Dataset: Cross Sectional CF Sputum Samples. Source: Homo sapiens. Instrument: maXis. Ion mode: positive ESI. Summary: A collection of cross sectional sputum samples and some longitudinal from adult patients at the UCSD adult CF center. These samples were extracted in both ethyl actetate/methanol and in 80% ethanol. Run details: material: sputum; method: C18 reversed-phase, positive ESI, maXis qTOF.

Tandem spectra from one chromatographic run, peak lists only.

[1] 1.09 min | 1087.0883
mz_values: [121.070, 166.074, 167.076, 299.102, 428.969, 431.963, 517.127, 556.233, 581.244, 844.806, 910.932, 921.534, 922.014, 923.018, 924.040, 924.372, 925.037, 941.769, 957.168, 1024.297, 1029.068, 1084.948]
intensity_values: [136, 225, 123, 112, 110, 95, 106, 104, 106, 143, 106, 93, 999, 409, 121, 102, 102, 151, 138, 102, 102, 106]

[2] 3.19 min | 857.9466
mz_values: [87.035, 216.126, 229.143, 246.175, 261.137, 316.158, 357.125, 367.139, 373.151, 423.739, 457.236, 474.216, 481.228, 575.713, 588.837, 611.319, 742.384, 747.881, 778.756, 804.395, 855.361, 857.945]
intensity_values: [175, 165, 160, 173, 183, 165, 165, 178, 150, 218, 163, 275, 158, 165, 153, 190, 160, 155, 195, 173, 183, 999]

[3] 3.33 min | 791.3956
mz_values: [173.079, 185.081, 215.130, 226.107, 233.086, 244.121, 251.098, 268.120, 286.135, 286.168, 357.206, 417.174, 435.187, 436.188, 437.187, 454.259, 506.224, 507.226, 624.328, 642.343, 773.385, 791.394]
intensity_values: [115, 55, 68, 50, 56, 60, 118, 109, 92, 205, 117, 57, 999, 247, 94, 64, 147, 60, 60, 52, 62, 239]

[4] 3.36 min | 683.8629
mz_values: [129.085, 132.089, 187.093, 215.130, 229.146, 230.097, 244.083, 263.129, 279.164, 288.110, 328.186, 369.178, 416.182, 443.513, 448.179, 449.208, 459.185, 470.288, 483.218, 572.264, 676.342, 683.865]
intensity_values: [405, 367, 335, 273, 232, 232, 273, 370, 238, 323, 276, 276, 256, 279, 244, 370, 261, 338, 423, 317, 250, 999]

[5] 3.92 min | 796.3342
mz_values: [120.065, 187.091, 229.146, 264.130, 302.144, 385.204, 388.098, 389.095, 420.220, 501.187, 502.189, 503.185, 572.217, 574.220, 585.308, 639.291, 643.246, 682.368, 683.245, 719.319, 793.393, 796.335]
intensity_values: [192, 100, 84, 93, 99, 81, 104, 107, 95, 103, 107, 114, 106, 108, 100, 96, 89, 84, 122, 78, 98, 999]

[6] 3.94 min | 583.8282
mz_values: [86.078, 101.053, 118.067, 183.062, 189.114, 200.091, 201.110, 215.128, 229.111, 229.145, 325.183, 342.206, 385.212, 398.226, 412.245, 413.205, 453.242, 489.776, 524.279, 525.280, 526.290, 527.291]
intensity_values: [481, 489, 507, 434, 999, 903, 370, 333, 323, 476, 583, 507, 679, 385, 333, 539, 492, 317, 409, 362, 650, 367]

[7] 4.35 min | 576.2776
mz_values: [84.059, 98.868, 120.066, 138.072, 149.047, 168.075, 187.094, 188.056, 198.069, 214.091, 237.130, 256.949, 265.145, 282.075, 295.113, 306.137, 316.121, 358.170, 428.226, 429.206, 430.214, 576.279]
intensity_values: [368, 285, 482, 213, 213, 216, 235, 220, 278, 238, 244, 223, 220, 216, 226, 223, 634, 235, 220, 999, 368, 912]

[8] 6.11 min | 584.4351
mz_values: [84.065, 129.086, 137.032, 172.159, 173.065, 180.872, 186.109, 247.084, 251.941, 289.110, 289.918, 314.104, 317.138, 341.205, 364.872, 373.082, 408.135, 437.188, 438.197, 513.990, 527.353, 581.326]
intensity_values: [144, 251, 105, 117, 135, 129, 263, 99, 99, 109, 119, 107, 115, 119, 105, 142, 103, 999, 305, 107, 109, 107]

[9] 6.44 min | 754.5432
mz_values: [87.038, 120.109, 147.096, 260.190, 262.195, 268.219, 285.142, 373.270, 382.266, 383.268, 389.295, 438.133, 438.183, 467.351, 495.357, 496.348, 521.127, 522.252, 542.324, 543.324, 665.257, 754.541]
intensity_values: [114, 144, 202, 212, 111, 328, 105, 144, 381, 346, 114, 105, 111, 142, 160, 162, 118, 112, 114, 116, 111, 999]

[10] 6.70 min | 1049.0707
mz_values: [86.079, 207.144, 224.036, 261.057, 338.738, 339.284, 340.285, 405.773, 419.246, 496.338, 507.289, 518.327, 524.295, 525.297, 547.282, 560.264, 707.040, 737.922, 748.136, 906.145, 932.046, 1032.476]
intensity_values: [56, 47, 53, 47, 58, 579, 164, 44, 50, 56, 44, 64, 999, 606, 67, 45, 54, 46, 46, 46, 49, 46]

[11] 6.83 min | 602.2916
mz_values: [146.969, 247.231, 260.097, 266.247, 300.066, 337.098, 339.283, 340.295, 349.224, 394.741, 485.260, 486.259, 487.259, 496.214, 498.773, 518.322, 544.333, 545.229, 545.340, 560.292, 597.270, 599.371]
intensity_values: [190, 135, 122, 115, 113, 157, 239, 128, 135, 124, 734, 236, 117, 153, 128, 139, 999, 117, 181, 115, 128, 126]

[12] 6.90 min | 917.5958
mz_values: [136.066, 167.071, 283.008, 319.262, 339.283, 340.289, 419.243, 420.284, 438.295, 439.298, 440.302, 455.186, 460.287, 463.304, 480.305, 481.311, 482.260, 482.361, 483.257, 483.362, 502.353, 544.335]
intensity_values: [152, 143, 139, 143, 245, 308, 177, 211, 552, 255, 166, 141, 217, 152, 999, 202, 723, 576, 192, 135, 145, 276]

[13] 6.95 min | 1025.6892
mz_values: [105.096, 173.026, 187.068, 383.338, 410.685, 445.264, 458.355, 482.433, 485.258, 486.276, 502.320, 504.336, 504.444, 505.343, 506.350, 522.353, 544.333, 545.341, 578.416, 643.120, 668.018, 1023.662]
intensity_values: [105, 108, 98, 100, 117, 96, 96, 130, 294, 189, 182, 570, 126, 282, 101, 124, 999, 198, 103, 110, 105, 117]

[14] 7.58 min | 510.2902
mz_values: [83.040, 124.921, 142.934, 167.968, 173.010, 182.963, 185.975, 196.949, 211.045, 211.137, 226.009, 304.129, 323.292, 367.320, 409.188, 448.223, 449.235, 450.240, 453.152, 467.269, 492.347, 510.292]
intensity_values: [160, 227, 128, 266, 118, 102, 205, 102, 110, 108, 104, 112, 136, 183, 118, 140, 999, 284, 106, 116, 108, 349]

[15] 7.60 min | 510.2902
mz_values: [81.050, 104.091, 124.922, 151.991, 154.999, 167.966, 187.945, 196.943, 197.088, 203.067, 204.074, 225.980, 245.761, 266.260, 305.149, 365.229, 423.204, 449.236, 450.236, 451.252, 467.250, 510.291]
intensity_values: [123, 166, 123, 159, 201, 677, 151, 156, 130, 140, 166, 170, 130, 133, 130, 149, 125, 999, 137, 204, 128, 298]

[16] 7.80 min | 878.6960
mz_values: [162.987, 168.046, 184.060, 185.061, 248.990, 291.888, 293.861, 366.130, 378.906, 401.782, 419.054, 476.664, 477.268, 531.836, 558.378, 586.836, 625.666, 648.333, 676.264, 820.623, 858.625, 878.700]
intensity_values: [161, 125, 999, 127, 132, 125, 157, 120, 127, 139, 136, 129, 154, 125, 154, 125, 129, 123, 129, 148, 154, 241]

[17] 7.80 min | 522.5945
mz_values: [48.960, 104.091, 105.980, 112.066, 124.999, 134.992, 165.147, 167.987, 168.021, 184.061, 251.964, 270.312, 299.267, 305.212, 306.972, 321.169, 337.109, 339.272, 480.378, 497.969, 518.512, 522.596]
intensity_values: [125, 111, 111, 115, 98, 107, 84, 90, 93, 261, 79, 179, 88, 81, 97, 104, 81, 127, 93, 86, 82, 999]

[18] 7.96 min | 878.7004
mz_values: [86.084, 124.982, 184.063, 285.243, 315.943, 366.188, 401.261, 450.769, 514.459, 522.776, 523.586, 541.402, 601.851, 603.515, 607.144, 638.466, 645.740, 698.519, 751.354, 810.037, 876.567, 878.699]
intensity_values: [172, 113, 999, 131, 96, 104, 96, 106, 111, 104, 113, 111, 113, 98, 100, 111, 102, 111, 127, 110, 106, 194]

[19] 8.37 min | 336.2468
mz_values: [109.091, 124.982, 125.064, 133.059, 141.041, 150.081, 152.096, 163.066, 165.052, 173.083, 195.076, 209.100, 213.109, 224.048, 224.118, 225.123, 227.072, 236.235, 240.109, 270.118, 296.144, 336.250]
intensity_values: [160, 178, 103, 126, 118, 94, 124, 101, 138, 115, 120, 82, 120, 73, 999, 451, 82, 138, 82, 71, 107, 229]

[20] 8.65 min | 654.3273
mz_values: [118.067, 140.058, 158.003, 164.004, 187.128, 269.152, 295.100, 313.118, 337.010, 337.103, 343.884, 365.161, 394.081, 412.904, 525.183, 526.174, 566.515, 581.238, 582.246, 637.303, 637.359, 638.300]
intensity_values: [115, 123, 121, 108, 106, 150, 106, 112, 214, 218, 117, 125, 98, 115, 189, 129, 115, 999, 121, 543, 98, 157]

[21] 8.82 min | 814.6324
mz_values: [101.041, 111.063, 124.987, 138.040, 184.061, 185.065, 207.988, 250.240, 264.288, 265.262, 338.848, 339.286, 476.400, 502.489, 512.927, 628.532, 633.026, 671.622, 675.675, 810.592, 811.564, 814.627]
intensity_values: [113, 97, 120, 92, 999, 110, 322, 99, 124, 97, 91, 137, 99, 178, 97, 104, 92, 94, 105, 150, 92, 182]

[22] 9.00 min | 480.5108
mz_values: [117.951, 135.043, 167.063, 168.028, 176.052, 200.190, 207.018, 228.221, 242.273, 256.254, 278.113, 292.075, 337.095, 343.000, 355.059, 359.346, 425.329, 435.188, 450.271, 452.218, 469.677, 480.511]
intensity_values: [125, 95, 104, 97, 120, 95, 99, 90, 111, 208, 88, 95, 153, 107, 107, 86, 90, 95, 95, 104, 93, 999]

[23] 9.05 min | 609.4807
mz_values: [104.089, 179.050, 184.875, 211.082, 265.203, 273.155, 274.115, 282.262, 301.983, 304.705, 327.220, 327.272, 328.225, 410.105, 463.292, 547.277, 552.344, 553.362, 554.364, 583.331]
intensity_values: [75, 23, 20, 21, 20, 37, 20, 24, 28, 29, 999, 35, 153, 21, 22, 22, 21, 170, 26, 23]

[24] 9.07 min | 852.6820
mz_values: [71.063, 104.087, 146.966, 169.035, 184.061, 184.097, 185.069, 186.061, 283.004, 283.285, 355.070, 567.808, 576.567, 723.521, 789.553, 790.560, 790.623, 792.610, 793.592, 848.668, 850.668, 852.673]
intensity_values: [46, 45, 53, 47, 999, 47, 82, 55, 54, 59, 53, 53, 45, 55, 46, 58, 45, 61, 83, 63, 124, 94]

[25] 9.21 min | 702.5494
mz_values: [96.899, 97.085, 119.985, 129.044, 135.097, 143.062, 149.118, 184.061, 185.064, 191.166, 224.015, 245.222, 247.234, 313.280, 337.100, 338.110, 339.254, 339.285, 342.323, 364.256, 364.284, 495.090]
intensity_values: [66, 55, 57, 69, 58, 74, 56, 999, 89, 57, 54, 54, 64, 56, 201, 83, 55, 139, 54, 75, 55, 59]

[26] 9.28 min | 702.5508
mz_values: [86.075, 89.042, 134.996, 138.086, 147.993, 166.083, 168.039, 184.062, 185.067, 219.121, 247.229, 337.096, 338.097, 339.286, 340.292, 352.886, 371.238, 418.823, 441.155, 455.720, 590.106, 640.458]
intensity_values: [87, 88, 84, 117, 88, 84, 97, 999, 148, 97, 90, 400, 162, 138, 91, 91, 88, 86, 83, 99, 88, 112]

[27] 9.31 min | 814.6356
mz_values: [78.889, 84.061, 120.135, 120.956, 175.022, 178.891, 184.062, 197.116, 207.986, 218.920, 306.972, 314.774, 337.268, 340.281, 393.296, 468.273, 606.561, 631.592, 725.517, 810.613, 811.585, 814.641]
intensity_values: [110, 103, 95, 113, 125, 95, 999, 95, 470, 113, 179, 105, 124, 249, 95, 95, 117, 160, 96, 124, 113, 165]

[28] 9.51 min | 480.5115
mz_values: [104.996, 130.105, 160.021, 167.985, 184.882, 187.177, 201.201, 216.135, 228.227, 232.979, 240.843, 243.271, 254.277, 256.258, 263.217, 284.283, 294.077, 338.103, 342.062, 452.235, 469.940, 480.512]
intensity_values: [94, 63, 59, 58, 55, 78, 76, 79, 161, 61, 52, 53, 56, 165, 61, 58, 61, 61, 71, 78, 54, 999]

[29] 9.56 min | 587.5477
mz_values: [93.053, 104.095, 110.055, 133.084, 161.117, 162.037, 181.038, 185.879, 191.797, 206.075, 226.942, 234.039, 247.112, 266.205, 284.136, 299.129, 300.140, 335.305, 351.856, 549.210, 569.601, 587.545]
intensity_values: [75, 68, 62, 81, 66, 65, 76, 68, 73, 76, 65, 66, 68, 76, 74, 374, 120, 62, 61, 61, 75, 999]

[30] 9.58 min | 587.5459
mz_values: [80.928, 89.042, 93.055, 98.085, 132.978, 134.003, 175.951, 181.038, 190.008, 209.069, 219.931, 239.060, 283.258, 296.889, 299.129, 346.788, 423.314, 479.283, 483.311, 503.387, 573.193, 587.547]
intensity_values: [66, 78, 76, 70, 86, 69, 73, 130, 70, 67, 73, 65, 63, 68, 67, 66, 65, 65, 66, 70, 73, 999]

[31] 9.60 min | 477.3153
mz_values: [93.049, 105.053, 111.063, 134.990, 147.035, 153.043, 155.125, 166.214, 168.026, 173.062, 184.875, 193.037, 228.225, 231.113, 253.059, 256.251, 262.150, 273.146, 365.191, 443.270, 475.268, 477.314]
intensity_values: [155, 155, 166, 177, 166, 422, 174, 155, 168, 177, 373, 179, 309, 174, 229, 268, 163, 177, 662, 152, 179, 999]

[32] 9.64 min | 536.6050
mz_values: [88.056, 96.040, 104.033, 116.947, 176.057, 241.065, 243.845, 254.274, 281.301, 282.268, 283.274, 284.289, 325.799, 359.975, 389.113, 390.451, 406.192, 477.325, 489.867, 492.563, 534.552, 536.601]
intensity_values: [70, 48, 48, 54, 51, 55, 58, 73, 59, 72, 53, 93, 71, 64, 54, 50, 56, 51, 64, 64, 59, 999]

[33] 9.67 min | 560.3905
mz_values: [157.077, 159.102, 190.111, 197.074, 208.139, 215.076, 225.075, 226.118, 229.090, 236.142, 254.129, 276.107, 310.303, 334.148, 357.287, 370.200, 388.236, 448.262, 500.367, 558.374, 558.551, 560.389]
intensity_values: [107, 114, 102, 109, 116, 119, 102, 111, 101, 104, 283, 182, 148, 122, 99, 109, 275, 330, 203, 102, 238, 999]

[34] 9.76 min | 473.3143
mz_values: [125.044, 125.066, 138.901, 147.119, 153.043, 170.210, 171.054, 173.026, 176.062, 198.783, 228.993, 249.060, 254.038, 305.123, 306.122, 356.656, 361.185, 362.186, 362.221, 365.191, 417.258, 470.724]
intensity_values: [116, 94, 109, 103, 510, 94, 217, 105, 96, 103, 121, 147, 100, 266, 186, 96, 999, 138, 101, 116, 136, 110]

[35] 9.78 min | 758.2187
mz_values: [97.083, 149.028, 150.031, 167.043, 184.063, 221.072, 225.030, 239.084, 281.046, 299.054, 300.060, 347.973, 355.065, 356.064, 359.024, 391.276, 415.032, 417.250, 429.087, 430.085, 503.101, 504.103]
intensity_values: [236, 212, 188, 479, 811, 221, 479, 402, 270, 609, 371, 287, 541, 245, 397, 999, 806, 236, 684, 200, 308, 219]

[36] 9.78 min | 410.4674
mz_values: [98.055, 107.037, 134.983, 164.909, 176.054, 186.210, 189.004, 210.041, 213.074, 216.053, 219.170, 226.889, 285.817, 287.203, 301.130, 307.194, 370.208, 393.146, 406.201, 408.296, 408.372, 410.466]
intensity_values: [163, 117, 109, 65, 71, 96, 134, 101, 132, 121, 71, 67, 69, 82, 184, 107, 98, 105, 67, 140, 75, 999]

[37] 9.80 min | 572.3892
mz_values: [109.087, 122.050, 176.056, 190.115, 196.027, 202.114, 203.111, 220.125, 221.937, 230.105, 248.116, 266.133, 266.199, 284.273, 288.112, 348.140, 400.238, 460.262, 461.268, 512.370, 514.381, 572.388]
intensity_values: [78, 96, 85, 80, 86, 235, 76, 124, 91, 80, 167, 654, 90, 80, 141, 132, 130, 475, 82, 267, 105, 999]

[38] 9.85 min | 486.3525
mz_values: [132.090, 133.050, 149.103, 163.019, 175.022, 184.875, 200.179, 222.100, 228.128, 244.084, 255.282, 262.096, 263.155, 318.144, 374.224, 375.228, 429.299, 430.993, 431.369, 483.530, 484.525, 486.352]
intensity_values: [118, 131, 123, 149, 145, 226, 147, 127, 153, 131, 129, 248, 123, 134, 791, 335, 123, 127, 118, 359, 414, 999]

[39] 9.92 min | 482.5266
mz_values: [97.083, 140.092, 184.876, 226.241, 228.226, 230.240, 242.274, 254.273, 255.040, 256.255, 258.273, 282.310, 283.312, 326.283, 337.089, 374.223, 396.120, 464.516, 480.230, 480.513, 480.545, 482.527]
intensity_values: [62, 67, 73, 101, 83, 96, 86, 158, 62, 116, 76, 105, 93, 158, 78, 84, 67, 98, 84, 858, 999, 848]

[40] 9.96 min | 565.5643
mz_values: [162.042, 176.052, 177.095, 184.967, 224.093, 242.836, 281.288, 282.273, 283.274, 299.300, 300.297, 309.316, 309.877, 310.303, 310.354, 311.310, 314.129, 327.331, 328.341, 507.373, 562.575, 562.621]
intensity_values: [111, 108, 115, 119, 126, 113, 274, 999, 272, 378, 122, 195, 113, 659, 186, 254, 113, 604, 122, 110, 121, 108]

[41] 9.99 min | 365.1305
mz_values: [80.928, 90.959, 149.016, 150.059, 168.805, 172.083, 184.877, 185.874, 219.232, 221.076, 230.192, 243.088, 261.111, 318.151, 318.180, 365.131]
intensity_values: [624, 874, 999, 562, 874, 749, 983, 718, 874, 500, 359, 952, 578, 593, 359, 578]

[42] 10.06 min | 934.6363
mz_values: [415.170, 471.236, 527.296, 528.297, 563.224, 581.237, 583.354, 619.281, 637.297, 637.372, 638.300, 639.432, 640.420, 675.348, 693.360, 694.365, 731.415, 732.408, 733.430, 749.420, 750.434, 934.632]
intensity_values: [721, 741, 999, 490, 187, 568, 207, 285, 730, 185, 226, 242, 232, 367, 838, 469, 388, 205, 180, 697, 230, 185]

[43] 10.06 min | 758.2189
mz_values: [149.032, 167.043, 184.061, 221.075, 225.029, 226.037, 239.088, 240.086, 281.039, 299.054, 300.055, 301.050, 313.115, 337.097, 355.064, 359.021, 361.022, 429.089, 430.079, 503.107, 503.138, 504.105]
intensity_values: [320, 257, 298, 181, 216, 204, 435, 335, 198, 999, 299, 175, 296, 327, 402, 551, 177, 186, 203, 191, 214, 232]

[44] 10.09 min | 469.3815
mz_values: [90.959, 160.024, 162.070, 165.062, 176.046, 178.001, 184.877, 199.212, 243.941, 252.263, 254.234, 255.205, 296.322, 301.089, 375.197, 388.235, 414.286, 427.438, 447.318, 466.529, 467.537, 469.381]
intensity_values: [136, 110, 108, 120, 127, 152, 219, 108, 115, 166, 104, 113, 138, 108, 106, 163, 120, 127, 122, 228, 131, 999]

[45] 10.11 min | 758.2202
mz_values: [184.061, 225.034, 239.086, 240.092, 299.054, 300.054, 301.048, 314.101, 337.098, 338.106, 355.064, 356.068, 359.025, 360.025, 361.029, 415.035, 416.033, 429.087, 430.084, 431.084, 503.100, 505.102]
intensity_values: [349, 319, 237, 237, 999, 447, 278, 190, 490, 394, 353, 219, 623, 337, 313, 259, 253, 296, 259, 247, 308, 288]

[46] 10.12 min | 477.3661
mz_values: [90.955, 102.075, 142.051, 157.008, 163.015, 165.876, 178.883, 195.059, 228.221, 228.266, 242.273, 251.040, 254.289, 256.256, 284.287, 299.164, 310.202, 350.079, 376.180, 383.332, 428.257, 451.533]
intensity_values: [324, 377, 470, 496, 357, 370, 324, 390, 827, 324, 417, 397, 337, 999, 457, 331, 357, 337, 331, 463, 443, 430]

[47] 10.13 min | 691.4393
mz_values: [107.950, 184.061, 184.886, 192.064, 227.116, 233.068, 251.081, 269.091, 270.095, 271.110, 300.800, 308.947, 317.167, 441.292, 441.674, 473.226, 549.486, 612.491, 631.412, 688.478, 689.486, 691.441]
intensity_values: [144, 626, 175, 140, 214, 144, 375, 323, 190, 161, 144, 148, 137, 137, 148, 142, 148, 140, 209, 227, 205, 999]

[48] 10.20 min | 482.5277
mz_values: [202.082, 226.246, 227.247, 230.239, 240.263, 242.280, 254.275, 255.282, 256.257, 258.270, 268.294, 270.308, 282.306, 284.282, 286.304, 315.151, 441.297, 464.515, 466.520, 480.511, 480.541, 482.527]
intensity_values: [39, 114, 47, 53, 46, 64, 308, 46, 109, 115, 40, 44, 116, 49, 38, 62, 155, 326, 58, 541, 369, 999]

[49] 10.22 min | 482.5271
mz_values: [88.058, 112.099, 184.881, 226.246, 227.243, 227.251, 228.225, 254.277, 256.255, 258.269, 259.273, 282.310, 284.287, 286.304, 310.337, 441.294, 442.305, 443.319, 464.514, 465.521, 480.511, 482.527]
intensity_values: [45, 53, 71, 107, 60, 45, 88, 304, 121, 115, 60, 68, 55, 56, 53, 161, 82, 46, 182, 111, 439, 999]

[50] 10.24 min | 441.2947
mz_values: [87.024, 96.007, 108.035, 153.082, 163.059, 176.054, 178.060, 182.883, 183.066, 191.004, 194.003, 242.270, 243.137, 266.131, 295.182, 314.288, 315.150, 316.150, 403.051, 413.296, 438.453, 441.292]
intensity_values: [92, 80, 94, 89, 130, 97, 105, 95, 82, 115, 87, 92, 117, 127, 80, 122, 302, 107, 107, 95, 87, 999]

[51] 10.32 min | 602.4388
mz_values: [121.100, 124.073, 137.081, 152.128, 162.986, 163.066, 179.159, 207.056, 208.066, 216.003, 225.067, 243.084, 280.255, 291.189, 299.138, 340.185, 352.818, 367.189, 391.886, 493.276, 600.419, 602.435]
intensity_values: [137, 156, 128, 126, 126, 133, 145, 189, 137, 139, 999, 149, 126, 166, 223, 137, 154, 154, 135, 154, 250, 650]

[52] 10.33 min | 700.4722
mz_values: [138.889, 164.017, 184.081, 186.872, 191.010, 191.929, 203.118, 208.887, 233.014, 255.266, 280.262, 285.122, 299.061, 311.289, 320.145, 321.160, 364.174, 390.986, 640.466, 644.421, 698.960, 700.472]
intensity_values: [138, 136, 134, 136, 132, 128, 147, 173, 136, 164, 128, 186, 128, 253, 298, 138, 128, 130, 169, 128, 134, 999]

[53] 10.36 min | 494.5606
mz_values: [97.044, 116.090, 134.983, 158.141, 162.036, 184.878, 190.966, 216.919, 242.235, 242.278, 253.039, 256.258, 270.309, 270.337, 271.045, 281.892, 306.321, 307.100, 311.106, 365.166, 410.427, 494.562]
intensity_values: [34, 38, 36, 34, 36, 58, 36, 33, 77, 35, 43, 49, 56, 35, 33, 35, 38, 34, 66, 40, 39, 999]

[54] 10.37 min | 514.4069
mz_values: [98.077, 109.048, 135.031, 137.048, 140.892, 153.040, 154.045, 158.949, 171.057, 176.053, 177.034, 179.000, 181.038, 182.039, 184.880, 199.048, 205.077, 255.115, 270.854, 283.904, 453.177, 456.246]
intensity_values: [79, 306, 79, 183, 95, 256, 87, 75, 83, 87, 88, 84, 999, 223, 78, 137, 78, 97, 84, 82, 76, 76]

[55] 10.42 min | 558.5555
mz_values: [104.984, 118.990, 137.079, 141.086, 148.078, 157.983, 197.918, 203.155, 206.889, 208.095, 208.881, 234.015, 255.221, 260.100, 271.152, 277.172, 333.403, 375.324, 391.894, 483.315, 497.184, 556.566]
intensity_values: [475, 485, 465, 574, 672, 485, 485, 574, 574, 643, 564, 574, 999, 564, 663, 504, 494, 613, 524, 603, 465, 633]

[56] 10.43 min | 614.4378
mz_values: [147.105, 164.896, 176.051, 189.075, 216.910, 226.937, 239.078, 278.945, 281.038, 295.158, 296.091, 300.789, 316.116, 327.225, 337.240, 373.186, 408.372, 456.047, 502.309, 503.318, 546.529, 614.436]
intensity_values: [130, 136, 113, 153, 118, 143, 130, 124, 118, 113, 139, 147, 130, 111, 118, 126, 130, 113, 476, 239, 120, 999]

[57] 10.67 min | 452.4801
mz_values: [64.968, 69.056, 86.084, 102.074, 106.048, 137.123, 182.980, 198.221, 200.120, 200.187, 228.223, 229.036, 229.226, 230.223, 243.218, 256.264, 257.265, 285.291, 311.310, 401.146, 450.972, 452.479]
intensity_values: [22, 25, 22, 28, 23, 24, 23, 22, 22, 38, 198, 22, 31, 28, 25, 25, 27, 23, 23, 22, 23, 999]

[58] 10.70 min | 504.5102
mz_values: [87.959, 103.992, 123.100, 130.142, 132.979, 143.072, 147.102, 176.051, 184.878, 200.872, 204.984, 217.091, 238.246, 242.979, 261.112, 277.136, 284.803, 337.149, 389.160, 438.679, 484.492, 504.515]
intensity_values: [128, 94, 117, 81, 99, 102, 99, 112, 131, 86, 89, 107, 96, 97, 130, 109, 104, 99, 96, 89, 94, 999]

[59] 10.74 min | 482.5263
mz_values: [134.992, 162.986, 226.241, 230.239, 240.266, 254.274, 255.279, 257.259, 258.270, 268.296, 281.804, 282.309, 283.310, 284.310, 286.298, 286.325, 324.355, 324.386, 464.514, 465.520, 480.509, 482.526]
intensity_values: [39, 28, 38, 78, 28, 253, 70, 43, 63, 47, 31, 76, 37, 32, 46, 34, 34, 28, 194, 51, 152, 999]

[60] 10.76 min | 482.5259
mz_values: [102.073, 161.046, 177.100, 185.933, 226.244, 226.272, 230.235, 248.730, 254.278, 255.280, 256.213, 258.273, 259.272, 282.306, 283.311, 286.299, 332.960, 464.471, 464.517, 465.517, 480.511, 482.527]
intensity_values: [32, 28, 28, 29, 103, 29, 43, 28, 260, 117, 35, 68, 67, 133, 48, 28, 28, 36, 160, 72, 176, 999]

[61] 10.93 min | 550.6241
mz_values: [80.926, 110.145, 125.115, 132.974, 134.985, 148.924, 150.917, 192.171, 226.247, 266.262, 284.304, 285.024, 289.871, 310.832, 315.960, 394.428, 454.693, 494.563, 505.548, 534.555, 548.573, 550.624]
intensity_values: [86, 93, 77, 74, 77, 77, 75, 74, 80, 79, 77, 71, 76, 77, 72, 79, 74, 109, 92, 109, 165, 999]

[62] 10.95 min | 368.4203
mz_values: [110.068, 121.068, 139.098, 162.040, 162.982, 172.073, 176.054, 184.875, 198.856, 212.031, 234.079, 255.028, 259.120, 266.121, 282.129, 298.144, 309.119, 321.009, 341.206, 366.302, 366.366, 368.421]
intensity_values: [95, 135, 125, 102, 163, 91, 112, 139, 79, 81, 86, 107, 130, 112, 86, 100, 144, 149, 246, 81, 130, 999]

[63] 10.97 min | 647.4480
mz_values: [162.988, 164.071, 176.051, 211.094, 213.063, 218.909, 239.260, 264.305, 290.840, 291.227, 311.125, 322.153, 323.140, 337.096, 423.196, 477.312, 491.104, 509.871, 535.317, 537.341, 640.492, 647.449]
intensity_values: [40, 39, 46, 55, 71, 43, 39, 54, 43, 43, 75, 42, 39, 78, 43, 40, 42, 43, 117, 60, 40, 999]
